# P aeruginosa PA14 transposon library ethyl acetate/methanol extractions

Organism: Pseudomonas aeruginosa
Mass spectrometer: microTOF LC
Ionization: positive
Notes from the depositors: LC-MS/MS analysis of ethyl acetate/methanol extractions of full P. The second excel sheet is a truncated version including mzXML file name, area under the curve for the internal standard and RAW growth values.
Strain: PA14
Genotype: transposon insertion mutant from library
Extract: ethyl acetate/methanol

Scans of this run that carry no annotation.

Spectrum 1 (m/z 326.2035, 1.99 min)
(213.122 100)|(116.070 19)|(183.148 16)|(86.096 9)|(70.066 8)|(229.153 7)|(214.126 7)|(72.080 4)|(98.063 3)|(211.141 3)
(80.059 2)|(181.122 2)|(141.100 2)|(146.030 2)|(217.132 2)|(138.125 2)|(215.132 2)|(84.042 2)|(184.151 2)|(71.071 2)
(169.104 2)|(322.214 2)|(122.059 2)|(126.056 2)|(185.165 2)|(99.062 1)|(128.060 1)|(209.093 1)

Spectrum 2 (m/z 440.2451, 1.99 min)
(212.101 100)|(229.154 41)|(183.147 39)|(196.061 36)|(327.167 32)|(213.093 29)|(211.143 28)|(184.107 20)|(167.082 19)|(326.211 18)
(230.119 14)|(195.072 10)|(171.076 9)|(169.134 9)|(309.149 7)|(310.137 7)|(307.121 7)|(315.664 7)|(325.194 7)|(125.074 7)
(167.146 6)|(116.064 6)|(150.066 6)|(197.125 6)|(147.110 6)|(153.104 6)|(181.102 6)|(343.199 6)

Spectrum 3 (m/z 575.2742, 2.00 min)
(428.216 100)|(331.165 50)|(245.129 43)|(120.083 27)|(216.098 27)|(226.120 25)|(217.127 24)|(244.122 20)|(429.226 19)|(332.171 17)
(126.049 16)|(218.133 16)|(198.125 14)|(98.065 14)|(399.673 12)|(403.941 12)|(470.237 12)|(215.147 11)|(363.135 11)|(435.153 11)
(101.071 11)|(328.117 11)|(199.122 11)|(398.082 10)|(116.030 10)|(282.057 10)|(234.103 10)|(290.067 9)

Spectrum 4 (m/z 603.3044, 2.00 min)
(244.130 100)|(147.077 12)|(197.125 12)|(261.121 11)|(136.071 10)|(360.190 10)|(169.135 9)|(407.195 8)|(504.245 7)|(217.081 6)
(98.056 5)|(227.103 5)|(603.307 5)|(130.052 5)|(245.119 4)|(262.114 4)|(450.659 4)|(129.101 4)|(233.127 4)|(234.134 4)
(327.169 4)|(335.058 4)|(342.181 4)|(229.124 3)|(322.667 3)|(471.157 3)|(506.166 3)|(203.099 3)

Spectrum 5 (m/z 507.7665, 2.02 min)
(217.117 100)|(314.170 61)|(266.125 44)|(363.177 29)|(346.150 28)|(474.215 27)|(110.072 25)|(155.091 22)|(191.079 17)|(235.119 17)
(328.177 17)|(208.110 16)|(473.220 15)|(249.101 14)|(315.173 14)|(446.209 13)|(345.166 13)|(491.237 12)|(218.119 11)|(476.257 11)
(475.207 11)|(180.111 10)|(226.116 10)|(70.067 10)|(237.117 9)|(238.129 9)|(362.196 9)|(181.093 8)

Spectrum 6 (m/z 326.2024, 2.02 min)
(213.124 100)|(183.147 57)|(70.065 28)|(229.151 26)|(215.140 21)|(116.070 20)|(184.152 16)|(86.093 12)|(172.040 10)|(129.101 7)
(98.056 7)|(179.066 7)|(234.105 7)|(208.101 6)|(214.135 6)|(285.117 6)|(97.062 6)|(274.150 6)|(293.159 6)|(322.176 6)
(87.096 5)|(137.004 5)|(166.139 5)|(190.034 5)|(323.183 5)|(69.070 5)|(146.060 5)|(148.059 5)

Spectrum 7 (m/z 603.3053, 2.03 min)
(244.129 100)|(197.126 19)|(169.132 12)|(261.126 12)|(147.078 11)|(233.126 9)|(245.129 9)|(407.190 9)|(227.102 7)|(360.191 7)
(243.135 6)|(327.169 4)|(215.131 3)|(116.074 3)|(489.232 3)|(505.240 3)|(136.072 3)|(170.139 3)|(326.170 2)|(70.067 2)
(157.129 2)|(302.132 2)|(376.163 2)|(485.138 2)|(125.063 2)|(501.760 2)|(555.168 2)|(203.110 2)

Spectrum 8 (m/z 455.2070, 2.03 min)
(215.137 100)|(195.075 13)|(241.075 11)|(197.128 10)|(179.092 7)|(216.145 7)|(246.144 7)|(225.123 6)|(171.080 6)|(169.129 5)
(84.046 5)|(229.147 5)|(271.051 5)|(223.101 5)|(178.129 5)|(211.145 5)|(168.079 4)|(170.075 4)|(230.114 4)|(359.139 4)
(102.054 4)|(292.136 4)|(309.198 4)|(234.124 4)|(423.177 4)|(172.082 4)|(199.105 4)|(226.118 4)

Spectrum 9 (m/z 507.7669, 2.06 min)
(217.115 100)|(314.168 53)|(363.179 37)|(345.165 31)|(474.208 27)|(110.070 21)|(266.128 20)|(300.145 18)|(155.093 17)|(246.115 16)
(346.160 16)|(191.079 15)|(473.224 15)|(208.106 14)|(328.178 14)|(446.210 12)|(263.136 12)|(101.071 11)|(223.122 11)|(476.254 11)
(252.138 11)|(182.098 11)|(249.089 11)|(70.064 10)|(209.091 10)|(327.174 10)|(328.693 10)|(215.133 9)

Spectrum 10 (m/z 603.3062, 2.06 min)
(244.129 100)|(147.076 19)|(197.127 14)|(169.132 9)|(245.130 9)|(261.123 8)|(603.309 7)|(233.127 6)|(360.190 5)|(407.191 5)
(504.245 4)|(227.102 4)|(136.075 3)|(246.132 2)|(198.129 2)|(262.122 2)|(314.177 2)|(130.051 2)|(408.206 2)|(457.243 2)
(70.067 1)|(343.188 1)|(505.243 1)|(229.148 1)|(203.105 1)|(126.053 1)|(213.085 1)|(137.079 1)

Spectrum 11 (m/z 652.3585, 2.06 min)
(314.172 100)|(217.118 29)|(339.202 20)|(315.172 18)|(322.175 18)|(208.108 12)|(634.358 9)|(276.172 7)|(181.097 7)|(226.116 7)
(209.095 6)|(321.188 5)|(652.368 4)|(195.111 4)|(635.350 4)|(183.151 3)|(340.206 3)|(215.143 3)|(211.140 3)|(294.180 2)
(198.124 2)|(126.054 2)|(213.118 2)|(436.256 2)|(323.178 2)|(427.252 2)|(391.225 2)|(419.223 2)

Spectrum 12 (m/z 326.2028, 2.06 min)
(183.148 100)|(229.155 92)|(70.064 88)|(208.106 70)|(213.126 62)|(207.101 43)|(215.140 41)|(322.175 37)|(86.094 37)|(116.072 34)
(180.111 33)|(321.193 27)|(211.148 25)|(296.160 25)|(276.172 23)|(167.159 19)|(216.136 19)|(214.126 18)|(198.131 17)|(225.132 15)
(185.162 15)|(157.073 14)|(209.097 14)|(191.037 13)|(140.080 12)|(123.075 12)|(146.021 11)|(152.080 11)

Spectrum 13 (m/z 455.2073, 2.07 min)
(215.140 100)|(216.143 18)|(181.101 10)|(209.091 10)|(86.100 9)|(213.114 9)|(169.133 8)|(241.075 7)|(211.138 7)|(217.147 7)
(263.140 7)|(70.064 6)|(148.059 6)|(167.083 6)|(354.659 6)|(308.190 6)|(183.141 6)|(256.144 6)|(195.081 5)|(227.087 5)
(229.148 5)|(234.083 5)|(281.085 5)|(338.123 5)|(357.209 5)|(201.124 5)|(207.071 5)|(212.106 5)

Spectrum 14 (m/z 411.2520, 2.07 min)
(213.122 100)|(116.073 14)|(215.140 13)|(201.124 9)|(304.108 9)|(117.069 8)|(312.187 8)|(190.098 7)|(194.109 7)|(214.127 7)
(229.148 7)|(197.138 7)|(335.106 7)|(72.084 6)|(163.097 6)|(257.043 6)|(395.163 6)|(184.100 6)|(147.068 6)|(157.097 6)
(249.164 6)|(281.010 6)|(304.241 6)|(359.139 6)|(84.048 5)|(169.126 5)|(70.074 5)|(237.079 5)

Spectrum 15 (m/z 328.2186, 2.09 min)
(229.154 100)|(183.148 37)|(230.160 17)|(70.066 16)|(215.134 16)|(213.128 15)|(86.098 9)|(208.101 7)|(276.175 7)|(211.142 7)
(180.108 5)|(116.069 5)|(190.030 5)|(322.183 5)|(217.115 5)|(198.129 4)|(169.136 4)|(87.102 4)|(226.107 4)|(297.167 4)
(181.097 3)|(84.042 3)|(123.054 3)|(191.077 3)|(259.142 3)|(71.065 3)|(98.056 3)|(141.138 3)

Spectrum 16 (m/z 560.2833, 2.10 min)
(217.118 100)|(231.097 57)|(203.101 41)|(218.121 10)|(232.101 6)|(168.066 6)|(245.114 5)|(185.095 5)|(330.209 4)|(86.095 3)
(140.069 3)|(116.071 3)|(344.178 3)|(141.069 2)|(187.088 2)|(204.105 2)|(199.107 2)|(159.077 2)|(326.169 2)|(171.113 2)
(201.119 2)|(169.097 2)|(205.103 2)|(229.162 2)|(310.143 2)|(211.136 2)|(227.109 1)|(244.123 1)

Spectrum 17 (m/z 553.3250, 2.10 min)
(244.129 100)|(211.141 18)|(212.100 16)|(183.147 14)|(147.077 13)|(310.214 10)|(229.149 8)|(245.129 7)|(553.328 6)|(327.155 6)
(343.193 5)|(201.120 5)|(130.046 4)|(227.101 3)|(86.095 3)|(169.135 3)|(326.167 3)|(407.253 3)|(264.204 3)|(309.156 3)
(325.192 3)|(499.763 3)|(213.096 3)|(440.251 3)|(230.114 2)|(282.208 2)|(167.077 2)|(154.052 2)

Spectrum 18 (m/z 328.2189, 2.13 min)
(229.155 100)|(215.141 57)|(70.065 27)|(183.148 24)|(230.153 17)|(213.127 14)|(86.100 12)|(169.133 8)|(208.110 7)|(216.140 7)
(184.147 6)|(72.079 6)|(321.191 6)|(207.111 6)|(211.136 6)|(220.092 5)|(116.069 5)|(163.048 4)|(227.106 4)|(322.172 4)
(84.041 4)|(132.080 4)|(98.059 4)|(199.086 4)|(236.118 4)|(122.024 4)|(181.103 4)|(226.156 4)

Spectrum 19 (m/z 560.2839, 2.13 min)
(217.117 100)|(231.098 56)|(203.104 20)|(245.111 16)|(218.123 12)|(120.081 10)|(141.098 8)|(183.143 6)|(211.146 6)|(213.084 5)
(232.100 5)|(102.054 5)|(199.112 5)|(344.167 4)|(86.097 4)|(244.133 4)|(489.231 4)|(198.125 4)|(263.140 4)|(316.171 4)
(274.054 4)|(70.069 4)|(169.094 3)|(116.071 3)|(219.117 3)|(288.135 3)|(240.141 3)|(112.042 3)

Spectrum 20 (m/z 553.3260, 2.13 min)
(244.130 100)|(211.144 16)|(183.148 15)|(147.074 13)|(212.106 9)|(245.130 9)|(343.193 5)|(440.251 4)|(197.126 4)|(227.103 4)
(184.120 4)|(327.167 4)|(229.153 3)|(130.044 3)|(213.114 3)|(328.167 2)|(125.070 2)|(183.074 2)|(344.191 2)|(230.115 2)
(196.062 2)|(217.120 2)|(292.203 2)|(169.135 2)|(141.100 2)|(126.063 2)|(268.135 2)|(407.248 2)

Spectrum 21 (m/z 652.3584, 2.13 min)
(314.170 100)|(217.119 26)|(208.107 19)|(315.173 17)|(339.201 17)|(322.176 14)|(198.123 8)|(226.113 8)|(340.209 8)|(321.193 7)
(634.360 7)|(195.105 5)|(207.101 4)|(183.153 4)|(211.150 4)|(209.099 4)|(256.113 4)|(427.264 3)|(127.081 3)|(276.177 3)
(419.232 3)|(167.114 3)|(352.178 3)|(436.250 3)|(617.321 3)|(86.095 3)|(70.066 3)|(215.102 3)

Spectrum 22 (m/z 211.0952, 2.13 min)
(197.069 100)|(168.068 65)|(196.066 27)|(169.070 17)|(179.056 16)|(183.091 16)|(86.094 8)|(152.049 7)|(154.070 5)|(182.083 5)
(98.056 5)|(198.071 4)|(155.074 4)|(110.060 4)|(130.073 4)|(141.055 4)|(117.028 4)|(155.153 4)|(178.018 3)|(180.057 3)
(181.075 3)|(138.125 3)|(70.064 3)|(167.055 3)|(122.941 3)|(105.068 3)|(170.056 2)|(184.095 2)

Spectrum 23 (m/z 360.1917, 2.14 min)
(229.153 100)|(184.151 14)|(86.094 13)|(215.141 8)|(217.128 8)|(336.144 8)|(158.113 8)|(201.106 8)|(263.134 8)|(181.057 7)
(316.061 7)|(71.071 7)|(155.086 7)|(230.159 7)|(84.046 7)|(166.081 7)|(102.054 7)|(231.149 7)|(248.148 7)|(120.081 6)
(232.090 6)|(70.067 6)|(212.136 6)|(264.070 6)|(298.124 6)|(138.095 6)|(149.022 6)|(228.126 6)

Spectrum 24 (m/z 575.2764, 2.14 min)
(428.209 100)|(331.158 89)|(217.131 47)|(226.120 43)|(245.124 38)|(429.217 30)|(323.172 29)|(223.157 22)|(246.134 22)|(244.131 20)
(234.112 20)|(216.103 19)|(215.134 17)|(120.079 16)|(447.252 16)|(529.240 15)|(398.171 14)|(329.169 14)|(264.132 12)|(218.129 12)
(528.712 12)|(178.052 12)|(393.185 12)|(213.122 11)|(235.120 11)|(328.106 11)|(338.111 11)|(84.044 11)

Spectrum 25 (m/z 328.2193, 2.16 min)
(215.138 100)|(229.154 28)|(70.064 15)|(216.140 10)|(169.129 6)|(86.095 5)|(276.169 5)|(183.141 5)|(211.143 4)|(213.115 3)
(146.031 3)|(193.071 3)|(217.133 3)|(97.074 3)|(188.012 3)|(253.154 3)|(207.089 2)|(239.154 2)|(118.071 2)|(172.045 2)
(309.175 2)|(98.069 2)|(180.112 2)|(191.066 2)|(212.099 2)|(251.150 2)|(286.345 2)|(116.071 2)

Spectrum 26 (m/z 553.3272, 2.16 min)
(244.128 100)|(211.143 26)|(183.148 12)|(147.074 12)|(245.131 8)|(343.197 4)|(553.335 4)|(310.212 3)|(227.103 3)|(212.142 3)
(229.156 3)|(292.203 3)|(197.128 2)|(130.048 2)|(70.068 2)|(169.129 2)|(407.265 2)|(184.149 2)|(246.136 2)|(440.259 1)

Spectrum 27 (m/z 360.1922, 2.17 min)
(229.153 100)|(230.157 25)|(181.087 13)|(104.053 13)|(70.067 12)|(116.078 10)|(244.134 9)|(291.056 9)|(210.081 8)|(247.111 8)
(227.096 8)|(217.118 7)|(190.027 7)|(263.125 7)|(266.135 7)|(120.081 6)|(342.249 6)|(144.076 6)|(358.149 6)|(183.149 6)
(189.080 6)|(207.107 6)|(285.106 6)|(118.085 5)|(240.131 5)|(136.095 5)|(169.018 5)|(215.136 5)

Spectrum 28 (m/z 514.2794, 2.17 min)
(415.217 100)|(284.123 91)|(155.081 42)|(229.152 34)|(416.214 25)|(243.139 24)|(256.130 21)|(197.127 21)|(244.135 19)|(318.165 16)
(401.211 16)|(261.140 15)|(383.191 15)|(254.154 14)|(300.150 14)|(127.085 12)|(187.071 12)|(159.081 11)|(397.212 11)|(198.125 11)
(302.141 11)|(188.073 10)|(355.208 10)|(102.054 10)|(337.186 9)|(132.102 9)|(215.139 8)|(169.136 8)

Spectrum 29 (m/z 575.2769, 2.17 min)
(428.216 100)|(217.128 57)|(245.133 41)|(331.158 39)|(429.213 30)|(120.080 22)|(530.292 21)|(234.110 19)|(126.059 16)|(226.112 16)
(230.118 16)|(244.130 16)|(314.137 14)|(121.082 14)|(246.131 14)|(115.085 13)|(334.173 12)|(447.258 12)|(332.165 11)|(211.144 11)
(362.144 11)|(213.122 10)|(267.030 10)|(215.118 10)|(316.140 10)|(351.186 10)|(185.095 9)|(229.151 9)

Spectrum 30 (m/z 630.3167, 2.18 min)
(244.129 100)|(391.193 16)|(245.128 14)|(387.198 12)|(630.325 11)|(147.074 9)|(240.134 9)|(369.190 8)|(227.098 6)|(129.100 6)
(222.123 4)|(484.250 3)|(216.100 3)|(304.161 3)|(217.138 3)|(215.145 3)|(337.174 3)|(388.199 3)|(331.159 3)|(229.150 2)
(359.195 2)|(178.129 2)|(228.111 2)|(329.175 2)|(388.689 2)|(392.201 2)|(613.309 2)|(189.115 2)

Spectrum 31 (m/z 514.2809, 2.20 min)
(415.218 100)|(284.123 87)|(155.079 38)|(243.131 38)|(197.127 33)|(229.148 25)|(159.074 22)|(187.071 22)|(318.168 17)|(416.221 17)
(302.134 17)|(169.131 16)|(256.128 14)|(261.145 12)|(244.137 12)|(355.201 12)|(369.220 11)|(383.192 11)|(285.130 10)|(183.152 9)
(127.084 8)|(132.102 8)|(300.155 7)|(215.140 6)|(70.064 6)|(397.222 5)|(233.175 5)|(160.075 5)

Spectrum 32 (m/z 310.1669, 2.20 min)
(244.166 100)|(147.113 51)|(120.080 40)|(70.064 34)|(245.172 34)|(217.131 22)|(226.154 19)|(130.088 18)|(276.159 15)|(129.103 15)
(300.165 13)|(115.092 12)|(124.075 10)|(191.101 10)|(228.078 10)|(227.156 9)|(186.077 8)|(294.186 8)|(181.099 8)|(209.121 8)
(262.147 8)|(264.174 8)|(288.204 8)|(165.138 8)|(293.148 8)|(84.080 7)|(149.077 7)|(164.042 7)

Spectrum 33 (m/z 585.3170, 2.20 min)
(226.118 100)|(472.234 95)|(198.123 67)|(355.156 54)|(357.178 44)|(455.223 40)|(211.147 37)|(183.146 35)|(358.167 29)|(118.085 28)
(339.195 28)|(473.243 24)|(321.185 23)|(229.125 22)|(195.080 22)|(86.094 20)|(240.102 19)|(344.180 19)|(468.256 18)|(227.114 18)
(126.056 18)|(469.245 18)|(356.154 17)|(454.221 16)|(228.174 15)|(209.096 14)|(212.104 14)|(440.241 14)

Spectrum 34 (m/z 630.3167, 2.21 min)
(244.131 100)|(245.129 16)|(147.074 15)|(227.106 13)|(129.105 10)|(391.196 9)|(369.181 8)|(387.201 8)|(415.211 7)|(148.075 7)
(211.137 7)|(240.135 7)|(241.145 5)|(348.754 5)|(359.203 5)|(169.135 5)|(372.180 5)|(477.182 5)|(302.133 5)|(484.250 4)
(222.130 4)|(263.128 4)|(522.123 4)|(170.098 4)|(392.204 4)|(130.057 4)|(310.207 4)|(422.155 4)

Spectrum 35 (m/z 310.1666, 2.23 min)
(244.165 100)|(217.133 76)|(120.082 56)|(70.066 49)|(147.111 44)|(245.160 31)|(130.086 29)|(104.053 27)|(226.154 25)|(84.080 21)
(300.169 19)|(148.110 11)|(129.100 7)|(181.104 7)|(209.133 7)|(246.165 6)|(227.146 5)|(168.067 5)|(99.094 5)|(138.081 5)
(203.118 5)|(237.108 4)|(218.136 4)|(228.105 4)|(115.092 4)|(163.113 4)|(301.159 4)|(122.094 4)

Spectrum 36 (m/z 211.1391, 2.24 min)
(197.070 100)|(168.068 71)|(198.071 21)|(196.062 21)|(155.152 13)|(154.076 12)|(183.095 11)|(179.061 10)|(114.095 9)|(70.066 7)
(175.046 6)|(153.065 5)|(167.064 5)|(152.049 5)|(112.028 5)|(137.079 4)|(169.074 4)|(184.069 4)|(127.060 4)|(184.143 4)
(108.083 3)|(110.027 3)|(155.073 3)

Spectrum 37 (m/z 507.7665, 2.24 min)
(266.125 100)|(217.117 71)|(314.174 57)|(363.169 43)|(312.187 38)|(213.122 37)|(211.144 34)|(327.153 32)|(346.154 25)|(315.167 23)
(218.110 23)|(110.072 22)|(181.097 22)|(328.163 22)|(474.227 22)|(70.064 21)|(101.071 21)|(183.149 21)|(215.141 21)|(235.117 19)
(345.167 19)|(342.183 19)|(155.094 17)|(223.124 17)|(244.162 17)|(300.138 17)|(226.153 17)|(491.230 17)

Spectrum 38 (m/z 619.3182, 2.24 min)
(244.164 100)|(376.162 54)|(181.095 25)|(147.114 25)|(229.102 23)|(391.226 16)|(358.163 16)|(104.055 15)|(226.149 14)|(245.159 14)
(201.108 13)|(120.086 12)|(488.279 11)|(84.077 9)|(461.687 9)|(314.167 8)|(478.659 8)|(124.103 8)|(277.028 8)|(346.133 8)
(213.131 8)|(464.183 8)|(603.766 8)|(148.113 8)|(508.234 7)|(401.205 7)|(202.093 7)|(246.765 7)

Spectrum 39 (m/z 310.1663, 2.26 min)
(244.167 100)|(147.112 62)|(217.134 55)|(120.082 55)|(104.052 51)|(226.151 41)|(130.087 31)|(70.065 26)|(300.169 26)|(227.141 18)
(218.132 12)|(84.083 11)|(212.097 11)|(174.052 11)|(131.093 9)|(142.086 9)|(106.045 8)|(121.086 8)|(178.061 8)|(229.099 8)
(208.145 8)|(125.070 7)|(268.062 7)|(148.117 7)|(245.140 7)|(160.050 6)|(115.023 6)|(260.200 6)

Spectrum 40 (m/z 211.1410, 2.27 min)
(197.070 100)|(196.060 45)|(168.068 29)|(154.074 20)|(183.092 18)|(198.073 15)|(179.065 14)|(182.083 11)|(183.149 11)|(70.066 10)
(138.128 10)|(169.075 9)|(155.074 8)|(181.076 8)|(72.046 7)|(135.086 7)|(140.042 5)|(155.157 5)|(139.131 5)|(114.089 4)
(129.051 4)|(120.075 4)|(167.059 4)|(126.078 4)|(194.126 4)|(150.129 3)|(142.048 3)|(148.020 3)

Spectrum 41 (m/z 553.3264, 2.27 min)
(244.128 100)|(183.147 36)|(229.154 34)|(147.077 25)|(211.146 20)|(245.115 16)|(212.113 11)|(343.208 9)|(197.129 7)|(326.199 7)
(310.217 7)|(440.252 5)|(70.069 5)|(373.177 5)|(267.129 5)|(303.086 4)|(227.101 4)|(84.077 4)|(130.052 4)|(160.825 4)
(129.094 3)|(116.092 3)|(325.187 3)|(328.164 3)|(407.263 3)|(240.092 3)|(405.215 3)|(441.256 3)

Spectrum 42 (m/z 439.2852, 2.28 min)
(229.155 100)|(211.145 98)|(183.149 97)|(326.212 76)|(213.124 32)|(327.210 25)|(116.071 22)|(200.140 16)|(195.115 15)|(98.063 13)
(230.154 13)|(159.076 10)|(184.155 10)|(270.101 9)|(86.097 9)|(141.047 8)|(245.111 8)|(342.143 7)|(242.141 7)|(87.090 7)
(120.088 7)|(140.073 7)|(209.158 7)|(212.140 7)|(277.113 7)|(324.243 7)|(279.090 7)|(214.128 6)

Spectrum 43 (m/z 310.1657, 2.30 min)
(244.165 100)|(217.134 46)|(226.155 44)|(120.080 35)|(245.167 24)|(70.066 23)|(104.053 23)|(147.112 22)|(84.081 13)|(215.118 11)
(130.092 11)|(211.144 11)|(148.113 11)|(209.111 9)|(71.071 8)|(205.083 7)|(246.176 7)|(160.058 7)|(113.103 7)|(193.133 7)
(166.073 7)|(253.174 7)|(121.082 6)|(197.113 6)|(116.064 6)|(182.115 6)|(178.120 5)|(218.145 5)

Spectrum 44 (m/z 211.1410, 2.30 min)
(197.071 100)|(154.073 39)|(179.060 37)|(196.060 34)|(168.069 33)|(183.091 30)|(198.075 13)|(209.130 10)|(169.079 10)|(138.130 9)
(98.056 8)|(184.093 8)|(143.060 6)|(182.090 5)|(153.064 5)|(70.064 5)|(140.050 5)|(110.058 4)|(115.057 4)|(194.082 4)
(81.071 4)|(134.945 4)|(146.057 4)|(125.070 3)

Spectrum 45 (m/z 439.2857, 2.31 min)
(183.147 100)|(229.152 74)|(211.141 61)|(326.204 58)|(213.125 22)|(86.095 14)|(70.064 14)|(212.142 13)|(327.214 13)|(230.147 12)
(98.063 8)|(120.081 8)|(324.231 7)|(234.153 6)|(184.148 6)|(200.140 5)|(296.080 5)|(267.176 5)|(370.656 5)|(161.043 5)
(165.138 5)|(197.068 5)|(218.101 5)|(109.073 4)|(263.014 4)|(282.100 4)|(338.122 4)|(197.157 4)

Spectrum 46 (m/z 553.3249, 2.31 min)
(244.128 100)|(229.156 61)|(211.145 59)|(230.122 53)|(212.104 31)|(245.122 28)|(147.076 20)|(343.200 18)|(70.062 13)|(325.186 13)
(310.172 11)|(326.190 11)|(200.137 10)|(308.160 10)|(183.147 10)|(344.187 10)|(442.255 9)|(377.214 9)|(167.143 8)|(263.138 8)
(197.122 8)|(309.158 8)|(339.202 8)|(440.246 8)|(167.089 8)|(169.133 8)|(184.147 7)|(181.136 7)

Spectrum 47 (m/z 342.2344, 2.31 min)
(229.155 100)|(230.155 14)|(183.151 11)|(86.095 10)|(70.066 6)|(227.101 4)|(319.971 4)|(320.325 3)|(207.116 3)|(301.147 3)
(161.084 3)|(282.025 3)|(172.023 3)|(138.065 3)|(231.165 3)|(263.097 3)|(140.005 2)|(198.080 2)|(226.103 2)|(339.237 2)
(168.075 2)|(165.089 2)|(279.100 2)|(306.123 2)|(327.160 2)|(84.042 2)|(170.122 2)|(211.144 2)

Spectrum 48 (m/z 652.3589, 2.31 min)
(314.169 100)|(217.119 26)|(339.199 20)|(315.175 13)|(208.103 13)|(276.168 12)|(211.146 12)|(226.118 10)|(321.186 10)|(427.259 9)
(322.183 8)|(419.229 8)|(652.366 8)|(195.120 6)|(634.353 6)|(209.092 5)|(167.118 5)|(227.121 5)|(277.176 5)|(181.098 5)
(213.127 5)|(429.256 5)|(391.241 5)|(403.147 5)|(207.100 5)|(340.213 4)|(283.741 4)|(140.035 4)

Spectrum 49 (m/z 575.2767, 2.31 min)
(217.132 100)|(428.219 56)|(226.117 44)|(120.081 39)|(230.106 36)|(211.142 34)|(331.167 32)|(234.105 31)|(223.155 29)|(429.201 24)
(245.128 22)|(251.152 21)|(183.152 18)|(218.126 17)|(216.110 16)|(252.100 16)|(215.136 16)|(229.145 15)|(318.127 14)|(346.175 14)
(470.230 14)|(344.129 14)|(476.360 14)|(131.028 13)|(214.156 12)|(243.123 12)|(187.086 12)|(304.107 12)

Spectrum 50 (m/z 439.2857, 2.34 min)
(211.144 100)|(326.206 98)|(183.148 97)|(229.153 90)|(212.144 21)|(213.119 16)|(230.151 13)|(70.065 13)|(116.069 12)|(86.097 11)
(126.051 11)|(184.152 10)|(327.207 9)|(141.100 8)|(217.124 7)|(244.123 6)|(197.139 6)|(237.118 6)|(169.146 6)|(260.127 6)
(325.180 6)|(218.072 6)|(195.122 5)|(408.437 5)|(306.129 5)|(321.108 5)|(324.233 5)|(129.065 5)

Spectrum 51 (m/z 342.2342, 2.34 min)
(229.153 100)|(230.157 16)|(262.127 12)|(147.075 10)|(193.097 9)|(170.056 7)|(158.028 7)|(281.159 7)|(72.084 7)|(181.093 7)
(212.099 6)|(174.044 6)|(183.209 6)|(185.156 6)|(158.088 5)|(224.071 5)|(171.063 5)|(229.057 5)|(267.176 5)|(204.045 5)
